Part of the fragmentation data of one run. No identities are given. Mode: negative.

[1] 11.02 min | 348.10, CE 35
(206.93,96)
(207.92,6)
(290.81,21)
(304.03,100)
(305.03,7)

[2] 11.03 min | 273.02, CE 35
(204.91,100)
(205.93,7)
(226.94,3)
(240.84,7)

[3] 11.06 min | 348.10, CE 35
(206.98,99)
(290.86,23)
(304.01,100)
(305.02,7)

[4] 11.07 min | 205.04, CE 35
(110.89,100)
(111.97,5)
(142.93,9)
(172.87,76)
(173.92,6)

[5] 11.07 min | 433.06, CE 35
(172.94,4)
(191.05,8)
(205.06,86)
(206.38,8)
(207.04,12)
(304.08,15)
(347.83,75)
(348.84,41)
(349.91,8)
(364.85,19)
(368.95,5)
(374.09,4)
(386.49,8)
(387.47,13)
(389.85,5)
(400.98,100)
(402.02,11)
(414.98,8)

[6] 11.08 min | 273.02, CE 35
(204.98,100)
(205.96,6)
(226.76,6)
(231.06,3)
(240.84,16)

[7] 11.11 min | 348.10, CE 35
(206.98,96)
(208.05,4)
(290.85,22)
(304.02,100)
(305.06,7)

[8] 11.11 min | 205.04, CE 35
(110.92,100)
(111.99,6)
(143.07,11)
(172.91,83)
(174.02,4)

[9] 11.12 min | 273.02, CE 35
(204.91,100)
(206.03,6)
(226.85,6)
(231.02,5)
(240.95,22)

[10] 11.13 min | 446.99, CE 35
(172.93,14)
(204.94,80)
(205.99,16)
(304.07,10)
(347.58,16)
(349.89,7)
(352.95,6)
(361.46,8)
(362.76,25)
(363.54,6)
(378.91,6)
(379.96,8)
(384.83,6)
(400.83,6)
(401.98,91)
(402.71,8)
(414.78,100)
(415.88,20)

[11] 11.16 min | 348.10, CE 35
(206.95,99)
(208.06,5)
(290.83,26)
(303.99,100)
(305.05,8)

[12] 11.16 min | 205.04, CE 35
(111.00,100)
(111.98,5)
(143.01,9)
(158.91,3)
(172.88,79)
(174.00,4)

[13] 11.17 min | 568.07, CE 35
(206.99,18)
(218.95,3)
(304.18,18)
(347.80,100)
(348.79,6)
(483.70,4)
(484.65,8)
(510.74,4)
(521.86,18)
(522.69,4)
(537.09,4)
(548.55,3)

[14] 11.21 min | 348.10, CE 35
(206.97,93)
(208.09,4)
(290.85,27)
(304.04,100)
(305.15,7)

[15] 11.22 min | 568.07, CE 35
(206.98,22)
(218.73,5)
(304.13,29)
(347.80,100)
(348.90,7)
(414.86,4)
(415.92,9)
(416.61,8)
(432.02,4)
(432.98,4)
(482.89,9)
(484.00,5)
(500.98,6)
(509.17,6)
(520.51,11)
(521.63,26)
(522.57,8)
(523.76,5)

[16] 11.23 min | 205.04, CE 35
(110.91,100)
(112.07,5)
(142.96,6)
(158.88,5)
(161.01,3)
(172.99,96)
(174.02,5)

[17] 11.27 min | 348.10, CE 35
(206.95,93)
(208.02,6)
(278.90,3)
(290.86,25)
(304.02,100)
(304.98,8)

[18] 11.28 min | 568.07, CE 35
(206.98,21)
(304.02,16)
(347.86,100)
(348.88,6)
(484.66,7)
(500.89,6)
(521.64,30)
(522.67,5)

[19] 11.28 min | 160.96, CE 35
(85.04,20)
(87.00,2)
(88.75,15)
(97.02,5)
(101.15,6)
(112.98,42)
(115.01,5)
(116.04,6)
(116.93,9)
(124.92,69)
(125.85,13)
(126.82,5)
(131.17,55)
(132.96,27)
(140.03,4)
(142.95,30)
(144.02,3)
(160.96,100)

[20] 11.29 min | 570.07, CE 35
(206.95,21)
(220.82,5)
(304.17,28)
(347.76,100)
(349.02,21)
(349.96,7)
(460.52,4)
(484.70,11)
(486.82,5)
(500.76,6)
(502.94,10)
(522.90,12)
(524.14,12)
(525.11,5)
(550.41,3)
(551.65,4)
(552.27,5)
(560.21,4)

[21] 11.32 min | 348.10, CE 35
(206.94,100)
(208.06,5)
(290.85,23)
(303.99,96)
(305.02,9)

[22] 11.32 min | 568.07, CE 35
(207.12,25)
(218.97,6)
(304.00,19)
(305.04,3)
(345.91,4)
(347.78,100)
(349.03,6)
(405.13,5)
(416.74,5)
(484.85,6)
(500.70,10)
(510.87,3)
(520.61,8)
(521.74,17)
(522.98,9)
(523.96,3)
(548.74,4)
(550.29,5)

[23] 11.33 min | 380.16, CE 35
(145.96,56)
(218.97,5)
(242.81,5)
(263.10,4)
(265.05,38)
(289.98,12)
(295.06,9)
(302.05,100)
(303.02,18)
(308.19,51)
(309.14,6)
(310.91,7)
(333.07,8)
(335.01,6)
(337.01,6)
(361.14,5)
(362.12,85)
(363.20,20)

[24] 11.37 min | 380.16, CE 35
(145.98,64)
(146.94,5)
(242.59,4)
(262.96,5)
(265.04,36)
(290.02,11)
(294.89,5)
(302.09,77)
(303.19,8)
(307.99,58)
(309.13,6)
(310.69,7)
(322.89,5)
(333.00,6)
(335.09,5)
(336.93,7)
(362.10,100)
(363.21,17)

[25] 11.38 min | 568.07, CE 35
(207.04,24)
(218.59,7)
(304.19,14)
(347.84,100)
(348.94,8)
(416.06,8)
(421.15,3)
(483.97,5)
(500.10,6)
(500.73,3)
(520.30,3)
(521.71,21)
(522.65,9)

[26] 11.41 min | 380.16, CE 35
(146.03,56)
(217.99,4)
(242.85,7)
(247.96,6)
(264.97,24)
(289.98,16)
(294.97,4)
(302.02,63)
(303.07,13)
(308.12,57)
(309.16,5)
(310.83,7)
(322.85,4)
(333.00,4)
(335.01,11)
(336.85,5)
(362.10,100)
(363.17,20)

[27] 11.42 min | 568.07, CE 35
(207.07,25)
(303.97,17)
(322.79,4)
(347.81,100)
(415.83,10)
(483.79,3)
(484.71,7)
(521.83,20)

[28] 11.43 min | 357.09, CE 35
(238.91,5)
(273.16,3)
(280.12,8)
(286.83,3)
(288.10,22)
(288.99,100)
(289.95,7)
(298.91,13)
(300.95,3)
(310.77,7)
(311.82,4)
(312.85,6)
(324.15,4)
(339.05,23)

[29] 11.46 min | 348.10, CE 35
(206.96,100)
(208.09,5)
(290.85,25)
(300.96,3)
(303.97,99)
(305.08,8)

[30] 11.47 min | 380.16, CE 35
(146.09,59)
(242.98,12)
(247.97,7)
(265.13,43)
(290.03,16)
(297.03,7)
(302.03,100)
(303.06,22)
(308.12,52)
(309.17,9)
(310.82,15)
(333.06,9)
(334.55,13)
(335.18,7)
(335.91,8)
(336.88,7)
(362.09,81)
(363.19,17)

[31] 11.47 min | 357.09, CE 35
(209.05,7)
(280.11,6)
(287.77,20)
(288.90,100)
(290.02,6)
(297.83,4)
(298.85,4)
(310.93,6)
(311.92,5)
(312.92,10)
(324.85,8)
(339.00,20)
(340.20,3)

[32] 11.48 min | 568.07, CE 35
(207.07,34)
(218.86,3)
(304.04,18)
(347.31,3)
(347.99,100)
(348.91,5)
(414.72,4)
(484.28,4)
(521.14,8)
(521.77,24)
(522.82,4)
(524.30,4)
(548.95,4)

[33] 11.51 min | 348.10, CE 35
(206.98,95)
(208.07,3)
(278.97,4)
(290.84,26)
(300.96,4)
(304.03,100)
(305.08,9)

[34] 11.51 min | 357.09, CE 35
(208.94,7)
(220.97,4)
(239.10,4)
(280.39,4)
(288.02,24)
(288.78,100)
(289.87,10)
(298.38,7)
(299.03,6)
(309.85,5)
(311.12,4)
(311.97,7)
(312.93,9)
(324.85,4)
(339.09,16)

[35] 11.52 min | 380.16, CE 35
(146.09,27)
(160.78,5)
(218.98,13)
(242.63,9)
(247.89,8)
(264.98,53)
(266.04,10)
(294.80,7)
(302.02,100)
(303.09,23)
(308.01,33)
(310.64,7)
(322.82,8)
(333.07,9)
(334.88,12)
(336.99,10)
(362.07,54)
(363.15,16)

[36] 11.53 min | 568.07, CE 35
(206.98,19)
(218.89,8)
(304.10,27)
(347.88,100)
(416.18,11)
(482.41,6)
(484.86,5)
(501.01,7)
(508.98,4)
(510.69,6)
(520.53,17)
(521.69,34)
(522.75,5)

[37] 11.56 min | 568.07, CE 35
(206.99,19)
(218.73,3)
(304.09,10)
(347.89,100)
(348.94,8)
(415.79,8)
(483.85,5)
(484.76,7)
(499.78,4)
(500.82,7)
(520.94,5)
(521.84,12)
(522.79,4)

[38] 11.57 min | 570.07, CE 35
(207.11,20)
(220.83,12)
(303.91,10)
(347.84,100)
(349.09,24)
(350.01,10)
(416.03,11)
(416.79,4)
(432.82,6)
(484.72,10)
(485.66,5)
(486.75,8)
(500.38,6)
(502.55,16)
(522.82,5)
(523.74,5)
(551.02,5)
(551.95,4)

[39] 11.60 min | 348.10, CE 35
(206.94,100)
(207.86,4)
(290.79,24)
(304.02,96)
(305.05,6)

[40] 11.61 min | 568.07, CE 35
(206.98,19)
(219.00,3)
(303.99,11)
(347.30,6)
(347.97,100)
(348.94,4)
(483.44,6)
(484.59,5)
(520.44,5)
(521.71,14)
(522.61,8)

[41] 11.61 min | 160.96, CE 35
(58.90,6)
(73.18,3)
(84.91,7)
(86.88,3)
(89.18,15)
(98.89,7)
(100.91,10)
(102.94,6)
(113.02,35)
(114.07,3)
(114.90,12)
(116.86,6)
(124.92,30)
(125.95,4)
(130.90,47)
(141.26,3)
(142.88,22)
(161.03,100)

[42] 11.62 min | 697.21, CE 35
(207.15,21)
(347.93,38)
(459.81,14)
(538.07,25)
(541.00,14)
(560.91,18)
(593.14,83)
(594.04,34)
(599.37,66)
(601.19,21)
(612.57,14)
(619.07,54)
(620.07,31)
(640.50,37)
(649.34,16)
(650.87,100)
(653.12,55)
(654.02,17)

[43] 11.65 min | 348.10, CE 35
(207.01,100)
(208.07,5)
(278.84,4)
(290.79,27)
(304.00,96)
(304.98,9)

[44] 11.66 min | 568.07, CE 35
(207.00,16)
(218.93,7)
(304.06,16)
(347.83,100)
(388.16,3)
(416.64,9)
(483.64,3)
(484.41,7)
(500.72,4)
(520.90,11)
(521.77,27)
(522.73,3)

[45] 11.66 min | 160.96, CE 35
(70.97,3)
(74.92,3)
(81.01,4)
(88.97,5)
(92.80,2)
(96.87,8)
(100.91,14)
(112.93,25)
(114.69,7)
(117.04,10)
(124.87,31)
(126.66,9)
(129.01,3)
(131.05,25)
(133.10,6)
(135.09,2)
(143.07,12)
(160.97,100)

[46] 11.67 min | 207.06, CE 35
(73.90,28)
(133.91,4)
(145.80,8)
(160.97,100)
(162.23,4)
(162.86,22)
(163.86,5)
(172.98,76)
(174.04,13)
(189.05,12)
(189.94,4)

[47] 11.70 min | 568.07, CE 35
(207.05,24)
(218.95,5)
(304.08,14)
(322.73,5)
(347.85,100)
(348.77,9)
(354.93,3)
(416.13,5)
(448.94,4)
(450.78,4)
(482.86,7)
(484.64,7)
(498.89,6)
(508.84,7)
(520.61,8)
(521.63,24)
(522.43,7)
(531.16,4)

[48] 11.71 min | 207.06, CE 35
(73.91,16)
(145.84,3)
(160.93,100)
(161.92,5)
(162.94,24)
(163.98,5)
(173.02,78)
(173.92,8)
(180.07,3)
(189.10,3)
(189.92,3)

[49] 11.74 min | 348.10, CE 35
(206.97,96)
(208.10,4)
(278.88,4)
(290.88,26)
(303.99,100)
(305.10,6)

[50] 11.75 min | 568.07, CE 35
(206.95,23)
(219.10,3)
(304.04,16)
(347.90,100)
(348.93,3)
(415.93,4)
(484.06,9)
(484.85,5)
(500.02,4)
(500.71,4)
(521.24,6)
(522.23,21)
(523.13,4)
(549.83,4)

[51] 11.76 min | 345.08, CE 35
(276.88,4)
(298.96,100)
(300.09,10)

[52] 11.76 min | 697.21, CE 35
(206.98,50)
(347.77,66)
(494.06,26)
(514.94,23)
(537.96,24)
(578.89,22)
(592.85,89)
(599.35,95)
(600.38,65)
(601.40,28)
(618.92,52)
(619.96,34)
(638.85,34)
(639.96,27)
(640.73,38)
(650.87,100)
(653.04,55)
(654.01,25)

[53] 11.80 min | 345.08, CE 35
(298.97,100)
(300.08,8)

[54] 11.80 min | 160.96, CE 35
(70.94,5)
(73.89,3)
(76.95,4)
(85.03,9)
(86.98,5)
(88.86,18)
(99.10,8)
(100.98,14)
(113.02,29)
(116.99,7)
(124.96,48)
(129.57,9)
(130.94,41)
(132.02,3)
(132.91,14)
(134.13,3)
(143.01,5)
(160.93,100)

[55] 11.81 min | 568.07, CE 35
(206.94,22)
(275.12,3)
(304.07,30)
(325.06,4)
(347.32,22)
(347.95,100)
(349.09,4)
(402.99,6)
(432.99,5)
(477.77,4)
(482.37,8)
(484.06,15)
(484.88,4)
(499.13,5)
(500.07,8)
(521.12,23)
(522.04,25)
(522.74,13)

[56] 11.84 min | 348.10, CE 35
(206.95,100)
(207.93,5)
(290.94,21)
(301.05,3)
(303.96,99)
(305.07,9)

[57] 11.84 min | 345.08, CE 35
(298.92,100)
(300.03,11)

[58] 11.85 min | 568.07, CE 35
(207.02,26)
(304.09,9)
(347.82,100)
(348.80,6)
(401.97,5)
(416.04,3)
(483.86,4)
(500.29,4)
(521.88,15)
(522.95,11)

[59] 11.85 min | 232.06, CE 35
(163.99,100)
(165.01,11)

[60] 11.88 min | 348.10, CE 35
(207.00,94)
(208.03,4)
(290.95,19)
(303.96,100)
(305.02,8)

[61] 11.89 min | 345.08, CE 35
(275.99,3)
(276.96,3)
(299.01,100)
(300.11,10)

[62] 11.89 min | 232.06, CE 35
(163.97,100)
(165.10,10)

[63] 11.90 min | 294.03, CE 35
(111.87,7)
(112.80,5)
(127.87,11)
(147.03,4)
(155.88,100)
(156.96,4)
(162.92,6)
(163.97,49)
(165.05,5)
(173.95,42)
(202.90,3)
(218.75,10)
(220.96,7)
(246.93,5)
(274.91,3)

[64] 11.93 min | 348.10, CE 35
(206.95,100)
(208.00,4)
(290.80,17)
(303.96,96)
(305.12,6)

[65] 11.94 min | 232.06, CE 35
(163.99,100)
(164.99,10)

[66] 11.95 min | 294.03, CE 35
(111.96,8)
(113.00,5)
(127.89,13)
(147.03,6)
(155.93,100)
(156.76,6)
(164.10,51)
(164.96,5)
(173.82,50)
(202.95,5)
(218.95,12)
(221.01,8)
(224.90,4)
(246.82,4)

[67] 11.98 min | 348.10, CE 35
(207.01,100)
(208.08,5)
(290.96,20)
(303.98,95)
(304.96,6)

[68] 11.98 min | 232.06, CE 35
(163.96,100)
(164.97,9)

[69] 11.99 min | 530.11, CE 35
(222.89,5)
(254.02,6)
(271.97,8)
(288.03,5)
(306.09,93)
(306.99,12)
(347.95,4)
(460.21,5)
(460.93,16)
(462.91,14)
(468.05,36)
(468.98,9)
(470.84,4)
(482.75,13)
(483.78,11)
(484.84,8)
(511.94,100)
(512.95,10)

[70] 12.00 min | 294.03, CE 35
(111.85,7)
(112.88,5)
(127.93,11)
(146.97,4)
(155.96,100)
(157.04,4)
(163.10,8)
(163.98,43)
(165.05,5)
(173.96,38)
(202.92,6)
(218.84,12)
(220.88,6)
(235.14,3)
(248.84,5)

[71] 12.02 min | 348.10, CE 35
(207.00,98)
(208.08,3)
(290.93,23)
(304.00,100)
(305.05,6)

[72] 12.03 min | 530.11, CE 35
(222.99,4)
(254.09,7)
(256.98,5)
(271.98,9)
(306.01,100)
(307.09,12)
(348.03,4)
(443.93,3)
(460.61,14)
(461.85,3)
(462.81,19)
(467.96,24)
(469.01,5)
(470.71,7)
(482.66,11)
(502.04,3)
(511.86,92)
(513.06,15)

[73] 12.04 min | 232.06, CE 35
(163.92,100)
(164.91,12)

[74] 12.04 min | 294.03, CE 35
(111.88,14)
(113.06,4)
(128.01,5)
(146.90,6)
(155.97,100)
(157.00,3)
(163.00,10)
(164.03,45)
(165.09,7)
(173.92,33)
(202.94,4)
(218.96,16)
(220.99,8)
(224.94,4)
(247.15,5)
(248.94,7)
(276.87,3)
